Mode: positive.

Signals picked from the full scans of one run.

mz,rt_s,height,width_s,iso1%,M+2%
539.197,897,2.1e1,13,-,-
604.575,897,1.9e1,6,-,-
608.605,897,1.6e1,4,-,-
678.684,897,1.5e1,5,-,-
526.417,897,1.1e1,6,-,-
571.476,897,8.3e0,3,-,-
594.607,897,2.1e1,9,-,-
146.979,897,2.1e1,5,-,-
549.523,897,1.6e1,5,-,-
611.637,897,9.5e0,7,-,-
574.527,898,1.9e1,4,-,-
137.964,898,1.2e1,8,-,-
638.661,898,8.1e0,4,-,-
112.962,898,6.3e0,6,-,-
131.528,898,5.8e0,4,-,-
578.571,898,2.3e1,5,-,-
616.578,898,1.9e1,7,-,-
144.982,899,3.5e1,4,-,-
566.562,899,2.8e1,13,-,-
663.657,899,6.1e0,4,-,-
494.466,899,2.4e1,3,-,-
610.617,899,1.9e1,4,-,-
560.505,899,1.7e1,5,-,-
561.505,899,1.6e1,6,-,-
147.953,899,9.1e0,4,-,-
564.530,900,2.6e1,5,-,-
614.539,900,1.4e1,3,-,-
112.085,900,1.4e1,3,-,-
284.909,900,4.8e1,5,-,-
314.278,900,3.0e1,5,-,-
244.885,900,2.3e1,5,-,-
552.545,900,2.1e1,11,-,-
567.567,900,1.9e1,6,-,-
563.517,900,1.1e1,5,-,-
579.555,900,8.8e0,3,-,-
156.991,901,1.7e1,3,-,-
656.589,901,1.2e1,2,-,-
568.574,901,2.8e1,3,-,-
137.962,901,1.3e1,5,-,-
145.958,902,4.9e1,7,-,-
536.506,902,3.3e1,11,-,-
291.885,902,5.1e0,7,-,-
101.506,902,2.9e1,4,-,-
110.016,902,2.6e1,3,-,-
140.960,902,1.9e1,7,-,-
624.607,902,1.7e1,5,-,-
927.235,902,1.3e1,7,-,-
101.970,902,1.1e1,3,-,-
282.908,902,9.3e0,4,-,-
583.584,903,9.1e0,5,-,-
540.532,903,3.1e1,4,-,-
538.529,903,2.5e1,8,-,-
662.649,903,2.3e1,6,-,-
498.492,903,1.8e1,6,-,-
546.496,903,1.8e1,5,-,-
715.190,903,1.6e1,2,-,-
518.467,903,1.6e1,4,-,-
642.564,903,1.3e1,5,-,-
247.876,903,1.3e1,5,-,-
591.560,903,1.2e1,4,-,-
580.564,904,2.9e1,5,-,-
550.532,904,2.9e1,6,-,-
541.211,904,5.0e1,6,-,-
522.500,904,2.6e1,6,-,-
592.576,904,2.5e1,10,-,-
520.484,904,2.0e1,5,-,-
622.623,904,2.0e1,3,-,-
526.510,904,1.9e1,5,-,-
582.594,904,1.9e1,4,-,-
112.967,904,8.1e0,4,-,-
245.881,905,4.8e1,9,-,-
548.522,905,2.5e1,4,-,-
537.520,905,1.5e1,4,-,-
124.966,905,1.2e1,5,-,-
524.514,905,2.9e1,5,-,-
543.202,905,2.6e1,13,-,-
555.567,905,1.3e1,5,-,-
285.918,905,1.2e1,5,-,-
103.961,905,1.2e1,7,-,-
546.485,906,1.7e1,4,-,-
896.411,906,7.1e0,5,-,-
485.283,906,3.0e1,13,-,-
286.911,906,2.8e1,3,-,-
594.589,906,2.4e1,5,-,-
480.445,906,2.0e1,6,-,-
651.635,906,7.1e0,4,-,-
113.964,907,2.7e1,10,-,-
618.587,907,2.5e1,8,-,-
100.961,907,2.3e1,8,-,-
313.911,907,2.1e1,5,-,-
495.460,907,1.4e1,4,-,-
110.523,907,7.1e0,5,-,-
167.993,907,1.8e1,13,-,-
621.609,908,1.8e1,8,-,-
646.627,908,1.7e1,6,-,-
678.684,908,1.4e1,6,-,-
530.339,908,1.0e1,4,-,-
804.581,908,8.1e0,3,-,-
453.785,908,4.5e1,19,-,-
101.010,908,3.6e1,14,-,-
534.495,908,2.5e1,8,-,-
586.535,908,1.7e1,6,-,-
102.129,908,1.6e1,7,-,-
544.188,908,8.1e0,5,-,-
464.419,908,7.1e0,6,-,-
550.514,909,3.3e1,4,-,-
536.514,909,3.1e1,9,-,-
100.955,909,2.3e1,5,-,-
546.504,909,2.3e1,6,-,-
604.588,909,2.2e1,8,-,-
596.607,909,2.1e1,3,-,-
547.498,909,2.0e1,3,-,-
616.569,909,1.8e1,4,-,-
580.208,909,1.5e1,5,-,-
522.504,909,3.1e1,7,-,-
480.458,909,2.3e1,4,-,-
576.534,909,2.1e1,5,-,-
137.966,909,1.6e1,6,-,-
224.990,909,1.3e1,5,-,-
545.210,909,8.1e0,5,-,-
165.993,910,4.9e1,20,-,-
538.526,910,3.3e1,4,57,-
646.606,910,2.9e1,5,-,-
540.548,910,2.6e1,4,-,-
498.511,910,1.7e1,4,-,-
103.961,910,1.5e1,6,-,-
117.962,910,2.6e1,12,-,-
520.496,910,2.1e1,4,-,-
614.546,910,1.8e1,5,-,-
111.279,910,1.8e1,5,-,-
113.516,910,1.8e1,5,-,-
582.206,910,8.1e0,3,-,-
620.609,911,2.7e1,11,-,-
535.510,911,1.8e1,4,-,-
530.462,911,1.7e1,7,-,-
553.542,911,1.7e1,3,-,-
508.481,911,3.8e1,13,-,-
650.656,911,1.9e1,2,-,-
716.670,911,1.1e1,5,-,-
542.199,911,1.1e1,3,-,-
861.466,911,9.1e0,5,-,-
552.546,912,3.3e1,5,-,-
167.985,912,2.1e1,4,-,-
313.904,912,2.0e1,4,-,-
542.566,912,1.0e1,5,-,-
380.331,912,1.0e1,5,-,-
146.981,912,3.2e1,18,-,-
600.546,912,2.0e1,3,-,-
136.021,912,1.4e1,6,-,-
645.613,912,1.0e1,4,-,-
172.985,912,1.0e1,7,-,-
510.494,913,3.4e1,6,-,-
592.584,913,3.1e1,4,-,-
508.274,913,2.9e1,4,-,-
494.464,913,2.5e1,10,-,-
639.134,913,1.3e1,5,-,-
101.010,913,3.9e1,22,-,-
526.514,913,3.0e1,6,-,-
632.600,913,2.8e1,5,-,-
604.574,913,2.7e1,5,-,-
156.992,913,2.5e1,11,-,-
648.621,913,2.5e1,8,-,-
556.572,913,1.6e1,5,-,-
207.016,913,1.2e1,5,-,-
101.508,914,4.3e1,40,-,-
110.018,914,3.9e1,15,-,-
114.016,914,3.3e1,29,-,-
484.369,914,9.1e0,3,-,-
467.433,914,9.1e0,6,-,-
138.980,914,3.9e1,22,-,-
550.528,914,3.6e1,6,-,-
596.612,914,3.1e1,5,-,-
543.201,914,2.0e1,4,-,-
539.536,914,2.0e1,4,-,-
142.991,915,4.6e1,26,-,-
338.345,915,2.9e1,8,-,-
103.956,915,1.7e1,5,-,-
654.610,915,1.4e1,3,-,-
102.124,915,1.2e1,5,-,-
580.221,915,9.1e0,4,-,-
245.878,915,4.8e1,9,-,-
526.526,915,3.4e1,7,-,-
496.479,915,2.9e1,3,-,-
602.565,915,2.4e1,4,-,-
588.547,915,2.3e1,4,-,-
604.408,915,1.0e1,3,-,-
494.807,916,2.7e1,13,-,-
553.546,916,2.2e1,6,-,-
565.531,916,1.8e1,5,-,-
113.519,916,1.5e1,8,-,-
581.586,916,1.4e1,8,-,-
533.479,916,1.4e1,6,-,-
633.618,916,1.1e1,9,-,-
442.435,916,5.1e0,3,-,-
578.567,916,3.8e1,5,-,-
510.486,916,3.3e1,6,-,-
650.649,916,2.7e1,5,-,-
567.585,916,1.2e1,5,-,-
284.913,917,4.7e1,6,-,-
646.632,917,2.4e1,4,-,-
609.599,917,1.8e1,6,-,-
631.593,917,1.5e1,6,-,-
562.532,917,4.2e1,12,-,-
536.514,917,3.8e1,4,-,-
548.509,917,3.5e1,4,-,-
622.622,917,2.9e1,9,-,-
507.469,917,1.5e1,4,-,-
626.566,917,1.5e1,4,-,-
550.536,918,3.8e1,3,-,-
660.630,918,2.6e1,10,-,-
183.964,918,1.4e1,8,-,-
618.596,918,3.5e1,9,-,-
610.616,918,2.3e1,10,-,-
579.569,918,2.2e1,6,-,-
592.572,919,4.2e1,6,-,-
522.505,919,3.7e1,11,-,-
511.474,919,1.8e1,4,-,-
109.517,919,1.2e1,4,-,-
606.585,919,3.6e1,8,-,-
610.625,919,2.8e1,10,-,-
338.335,919,2.5e1,4,-,-
549.532,919,2.1e1,3,-,-
537.521,919,2.0e1,7,-,-
623.620,919,1.8e1,5,-,-
649.642,919,1.6e1,5,-,-
568.578,920,3.5e1,5,-,-
110.020,920,2.6e1,2,-,-
100.961,920,2.1e1,4,-,-
582.221,920,1.0e1,4,-,-
650.650,920,3.1e1,6,-,-
509.490,920,1.7e1,7,-,-
167.982,920,1.6e1,5,-,-
550.524,921,4.3e1,5,54,-
522.500,921,3.7e1,7,-,-
574.531,921,3.0e1,8,-,-
313.905,921,2.3e1,6,-,-
567.554,921,1.8e1,5,-,-
102.130,921,1.2e1,3,-,-
224.988,921,1.1e1,6,-,-
615.557,921,1.1e1,6,-,-
466.379,921,9.1e0,4,-,-
658.614,921,2.3e1,5,-,-
286.912,921,2.3e1,6,-,-
688.666,921,1.8e1,6,-,-
285.912,921,1.1e1,3,-,-
506.472,922,3.0e1,3,-,-
492.458,922,1.8e1,5,-,-
102.508,922,1.4e1,12,-,-
124.963,922,1.3e1,5,-,-
665.657,922,1.1e1,5,-,-
481.314,922,3.0e1,3,-,-
483.453,922,1.1e1,4,-,-
440.348,922,6.1e0,3,-,-
552.538,923,3.9e1,10,-,-
564.541,923,3.8e1,7,-,-
284.911,923,3.7e1,4,-,-
588.560,923,2.9e1,7,-,-
521.489,923,1.5e1,4,-,-
707.455,923,1.1e1,3,-,-
223.991,923,4.7e1,15,-,-
508.479,923,3.3e1,13,-,-
574.521,923,3.2e1,6,-,-
546.505,923,2.6e1,10,-,-
553.549,923,2.4e1,4,-,-
642.576,923,2.3e1,4,-,-
113.964,923,2.1e1,4,-,-
450.389,923,1.3e1,6,-,-
499.492,923,1.2e1,5,-,-
136.021,923,1.1e1,4,-,-
576.552,924,4.2e1,3,-,-
648.641,924,3.3e1,11,-,-
560.511,924,2.6e1,5,-,-
525.528,924,2.2e1,5,-,-
633.604,924,1.7e1,4,-,-
245.884,924,4.3e1,10,-,-
338.340,924,4.3e1,6,-,-
551.520,924,2.6e1,6,-,-
506.459,924,2.3e1,4,-,-
690.670,924,1.9e1,2,-,-
101.966,924,1.3e1,7,-,-
667.717,924,9.1e0,4,-,-
795.525,924,9.0e0,8,-,-
165.992,925,4.2e1,14,-,-
562.532,925,4.2e1,6,-,-
453.780,925,3.8e1,4,-,-
662.645,925,3.0e1,13,-,-
103.956,925,1.9e1,6,-,-
357.262,925,1.5e1,4,-,-
399.302,925,1.4e1,4,-,-
183.965,925,1.2e1,5,-,-
928.222,925,1.1e1,6,-,-
453.785,925,3.9e1,20,-,-
606.595,925,3.9e1,9,-,-
678.685,925,2.1e1,6,-,-
706.706,925,1.5e1,3,-,-
520.488,926,3.2e1,4,-,-
588.542,926,2.5e1,4,-,-
579.571,926,2.0e1,5,-,-
527.528,926,1.6e1,5,-,-
486.489,926,1.4e1,4,-,-
564.549,927,4.5e1,2,-,-
245.880,927,4.5e1,5,-,-
101.507,927,3.2e1,19,-,-
630.581,927,2.8e1,3,-,-
638.652,927,2.5e1,4,-,-
535.502,927,2.3e1,9,-,-
603.571,927,1.8e1,5,-,-
670.625,927,1.7e1,6,-,-
124.967,927,1.1e1,15,-,-
499.514,927,1.0e1,3,-,-
131.531,927,7.1e0,4,-,-
480.441,927,2.6e1,7,-,-
589.555,927,2.6e1,8,-,-
575.538,927,2.2e1,5,-,-
103.959,927,2.0e1,7,-,-
629.574,927,1.3e1,6,-,-
540.543,928,3.7e1,6,-,-
620.618,928,3.7e1,6,-,-
526.531,928,3.6e1,7,-,-
478.449,928,1.5e1,4,-,-
137.963,928,1.1e1,10,-,-
523.491,929,2.3e1,13,-,-
607.604,929,2.1e1,4,-,-
383.270,929,1.7e1,5,-,-
684.612,929,1.7e1,4,-,-
571.487,929,1.6e1,6,-,-
167.987,929,1.4e1,6,-,-
136.023,929,1.3e1,4,-,-
590.552,929,4.5e1,4,-,-
574.530,929,3.5e1,5,-,-
588.555,929,3.2e1,3,-,-
609.610,929,3.0e1,3,-,-
628.564,929,2.5e1,4,-,-
113.966,929,1.8e1,6,-,-
604.578,930,3.4e1,6,-,-
618.582,930,3.7e1,5,-,-
636.637,930,3.2e1,6,-,-
664.678,930,2.9e1,6,-,-
619.598,930,2.6e1,6,-,-
625.623,930,2.0e1,4,-,-
637.627,930,1.9e1,6,-,-
100.956,930,1.5e1,5,-,-
624.631,931,3.7e1,5,-,-
146.979,931,3.4e1,14,-,-
110.019,931,2.9e1,11,-,-
551.539,931,2.6e1,2,-,-
532.487,931,2.4e1,7,-,-
623.624,931,2.3e1,8,-,-
927.243,931,2.1e1,3,-,-
445.315,931,1.6e1,4,-,-
391.281,931,1.2e1,4,-,-
534.489,931,4.3e1,5,-,-
539.534,931,3.0e1,9,-,-
630.608,931,2.5e1,5,-,-
241.885,931,2.1e1,5,-,-
201.976,931,1.3e1,4,-,-
171.144,931,7.1e0,4,-,-
623.364,931,7.0e0,3,-,-
562.526,932,4.5e1,10,-,-
610.636,932,3.2e1,7,-,-
658.616,932,2.2e1,5,-,-
559.482,932,1.2e1,5,-,-
705.693,932,1.1e1,3,-,-
674.653,932,2.6e1,6,-,-
549.515,932,2.4e1,8,-,-
617.566,932,2.1e1,7,-,-
561.517,932,2.1e1,8,-,-
572.500,932,1.8e1,4,-,-
533.483,932,1.4e1,6,-,-
702.702,932,1.1e1,4,-,-
578.561,933,4.7e1,13,-,-
626.626,933,1.8e1,3,-,-
625.520,933,8.1e0,3,-,-
540.535,933,4.5e1,5,-,-
284.914,933,3.9e1,6,-,-
112.086,933,1.7e1,7,-,-
524.520,934,4.1e1,7,-,-
621.607,934,2.5e1,3,-,-
620.613,934,3.4e1,3,-,-
567.553,934,3.2e1,4,-,-
539.521,934,2.0e1,5,-,-
136.020,934,1.8e1,3,-,-
101.966,934,1.2e1,8,-,-
522.505,935,4.8e1,5,-,-
560.515,935,3.9e1,19,-,-
704.709,935,2.1e1,2,-,-
637.650,935,1.8e1,4,-,-
518.474,935,1.6e1,3,-,-
566.554,935,5.0e1,5,-,-
563.535,935,3.6e1,4,-,-
664.657,935,2.9e1,8,-,-
101.010,935,2.6e1,8,-,-
603.563,935,2.5e1,3,-,-
549.523,935,2.0e1,4,-,-
241.890,935,1.9e1,7,-,-
524.513,936,4.5e1,11,-,-
607.589,936,3.1e1,4,-,-
593.576,936,3.1e1,8,-,-
660.635,936,2.8e1,4,-,-
644.609,936,2.3e1,6,-,-
